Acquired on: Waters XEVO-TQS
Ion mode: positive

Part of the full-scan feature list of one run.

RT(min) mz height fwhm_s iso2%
2.23 148.031 5.5e6 39 -
2.23 179.858 5.4e6 37 -
2.23 173.711 5.0e6 35 -
2.23 162.568 5.0e6 14 -
2.23 58.370 4.8e6 8 -
2.23 199.006 4.7e6 12 -
2.23 147.903 4.5e6 55 -
2.23 152.962 4.5e6 35 -
2.23 61.124 4.2e6 12 -
2.23 178.257 4.2e6 10 -
2.23 143.164 4.1e6 14 -
2.23 111.143 3.9e6 20 -
2.23 199.326 3.8e6 16 -
2.23 60.484 3.7e6 10 -
2.23 238.388 3.6e6 12 -
2.23 142.972 2.9e6 22 -
2.26 144.573 1.0e8 59 -
2.26 146.942 7.1e7 57 -
2.26 147.198 6.3e7 57 -
2.26 59.011 3.7e7 16 -
2.26 59.331 2.8e7 14 -
2.26 146.430 2.7e7 61 -
2.26 59.267 2.7e7 16 -
2.26 145.533 2.5e7 14 -
2.26 235.891 2.1e7 98 -
2.26 234.098 2.0e7 82 -
2.26 236.083 2.0e7 59 -
2.26 144.316 1.9e7 14 -
2.26 233.842 1.8e7 108 -
2.26 146.366 1.8e7 16 -
2.26 58.563 1.7e7 16 -
2.26 234.290 1.6e7 57 -
2.26 236.339 1.3e7 37 -
2.26 268.228 1.2e7 55 -
2.26 269.765 1.1e7 55 -
2.26 146.110 1.1e7 18 -
2.26 268.356 1.0e7 18 -
2.26 146.046 1.0e7 57 -
2.26 267.716 9.9e6 90 -
2.26 234.418 9.2e6 20 -
2.26 55.873 7.7e6 12 -
2.26 55.937 6.9e6 10 -
2.26 236.467 6.8e6 39 -
2.26 147.775 5.6e6 63 -
2.26 144.060 5.5e6 10 -
2.26 268.484 5.3e6 18 -
2.26 147.967 5.0e6 33 -
2.26 60.868 4.9e6 12 -
2.26 111.271 4.5e6 14 -
2.26 148.223 4.2e6 33 -
2.26 184.085 4.2e6 18 -
2.29 234.162 1.8e7 98 -
2.29 238.068 7.7e6 51 -
2.29 234.482 5.9e6 53 -
2.29 238.132 5.9e6 73 -
2.29 237.684 5.3e6 67 -
2.29 238.004 5.1e6 84 -
2.29 110.887 3.5e6 22 -
2.33 233.778 1.9e7 96 -
2.33 233.457 1.3e7 51 -
2.33 237.876 6.4e6 77 -
2.33 238.324 4.7e6 18 -
2.33 278.666 4.4e6 53 -
2.36 235.827 1.8e7 116 -
2.36 268.164 1.1e7 63 -
2.36 235.442 1.1e7 94 -
2.36 140.026 7.5e6 8 -
2.36 140.218 6.4e6 33 -
2.36 237.812 5.4e6 63 -
2.40 140.154 6.3e6 12 -
2.40 139.577 5.5e6 10 -
2.40 237.620 4.4e6 110 -
2.40 139.513 4.2e6 8 -
2.40 285.453 3.7e6 22 -
2.40 324.897 3.7e6 53 -
2.43 453.979 1.1e8 6 -
2.43 454.043 1.0e8 6 -
2.43 454.171 9.2e7 6 -
2.43 454.107 9.0e7 6 -
2.43 454.427 8.8e7 6 -
2.43 454.235 8.6e7 6 -
2.43 511.539 8.5e7 6 -
2.43 511.410 8.1e7 6 -
2.43 454.556 8.1e7 6 -
2.43 511.474 7.8e7 6 -
2.43 511.218 7.7e7 6 -
2.43 475.364 7.6e7 6 -
2.43 511.282 7.0e7 6 -
2.43 475.172 7.0e7 6 -
2.43 475.108 6.9e7 6 -
2.43 511.346 6.9e7 6 -
2.43 511.154 6.8e7 6 -
2.43 511.090 6.8e7 6 -
2.43 475.428 6.7e7 6 -
2.43 511.603 6.3e7 6 -
2.43 511.667 6.2e7 6 -
2.43 474.916 5.9e7 6 -
2.43 474.980 5.9e7 6 -
2.43 475.556 5.9e7 6 -
2.43 454.684 5.7e7 6 -
2.43 510.962 5.4e7 6 -
2.43 510.898 5.2e7 6 -
2.43 511.731 5.2e7 6 -
2.43 475.620 5.1e7 6 -
2.43 474.852 5.0e7 6 -
2.43 454.748 4.8e7 6 -
2.43 511.859 4.4e7 6 -
2.43 475.748 4.3e7 12 -
2.43 511.923 4.2e7 6 -
2.43 454.812 4.1e7 6 -
2.43 512.051 3.8e7 6 -
2.43 475.876 3.3e7 10 -
2.43 511.987 3.3e7 6 -
2.43 475.812 3.2e7 10 -
2.43 512.115 3.1e7 6 -
2.43 512.179 3.1e7 6 -
2.43 454.940 2.9e7 6 -
2.43 512.307 2.7e7 6 -
2.43 475.940 2.7e7 10 -
2.43 476.325 2.3e7 6 -
2.43 476.068 2.2e7 8 -
2.43 476.132 2.2e7 10 -
2.43 476.389 1.9e7 6 -
2.43 476.517 1.7e7 8 -
2.43 476.453 1.6e7 6 -
2.43 139.834 7.3e6 8 -
2.43 139.962 6.9e6 8 -
2.43 267.460 6.3e6 51 -
2.43 139.642 5.6e6 10 -
2.43 325.089 3.8e6 45 -
2.43 285.197 3.5e6 31 -
2.43 181.844 3.4e6 12 -
2.46 324.705 4.1e6 33 -
2.46 237.492 3.9e6 35 -
2.50 226.157 2.5e7 10 -
2.50 226.349 2.5e7 10 -
2.50 226.413 2.5e7 10 -
2.50 226.285 2.4e7 10 -
2.50 226.221 2.3e7 10 -
2.50 225.965 2.2e7 10 -
2.50 225.901 2.1e7 10 -
2.50 225.837 1.9e7 10 -
2.50 226.670 1.5e7 12 -
2.50 225.773 1.4e7 10 -
2.50 167.115 1.1e7 10 -
2.50 167.435 1.1e7 10 -
2.50 225.645 1.1e7 8 -
2.50 166.987 9.9e6 14 -
2.50 167.243 9.7e6 14 -
2.50 167.179 9.7e6 12 -
2.50 167.307 8.6e6 18 -
2.50 167.371 8.5e6 10 -
2.50 166.730 7.2e6 12 -
2.50 166.794 6.2e6 16 -
2.50 166.602 4.8e6 8 -
2.50 252.540 4.7e6 49 -
2.50 110.823 3.1e6 22 -
2.53 58.755 3.5e7 14 -
2.53 58.819 3.5e7 14 -
2.53 145.469 3.4e7 16 -
2.53 60.036 3.0e7 16 -
2.53 60.100 2.9e7 16 -
2.53 226.029 2.4e7 10 -
2.53 226.542 2.4e7 10 -
2.53 60.292 2.4e7 14 -
2.53 226.093 2.2e7 10 -
2.53 60.356 2.1e7 16 -
2.53 226.606 2.0e7 10 -
2.53 59.587 1.9e7 14 -
2.53 226.477 1.8e7 10 -
2.53 144.316 1.5e7 16 -
2.53 58.499 1.5e7 16 -
2.53 59.459 1.5e7 14 -
2.53 225.709 1.2e7 8 -
2.53 166.923 9.8e6 14 -
2.53 166.859 9.8e6 12 -
2.53 226.734 9.3e6 18 -
2.53 167.051 9.2e6 10 -
2.53 226.798 8.6e6 10 -
2.53 226.990 8.3e6 14 -
2.53 226.926 6.9e6 16 -
2.53 55.552 6.1e6 10 -
2.53 167.499 6.0e6 8 -
2.53 227.566 5.2e6 12 -
2.53 152.962 4.4e6 10 -
2.53 222.059 4.3e6 10 -
2.53 270.469 3.8e6 39 -
2.53 147.647 3.4e6 12 -
2.53 82.836 3.4e6 10 -
2.53 149.888 2.6e6 18 -
2.57 59.011 3.8e7 14 -
2.57 59.331 3.7e7 12 -
2.57 59.075 3.6e7 14 -
2.57 59.267 3.5e7 12 -
2.57 58.947 3.5e7 14 -
2.57 59.139 3.4e7 14 -
2.57 59.203 3.1e7 16 -
2.57 60.164 2.9e7 14 -
2.57 58.691 2.9e7 14 -
2.57 59.908 2.9e7 14 -
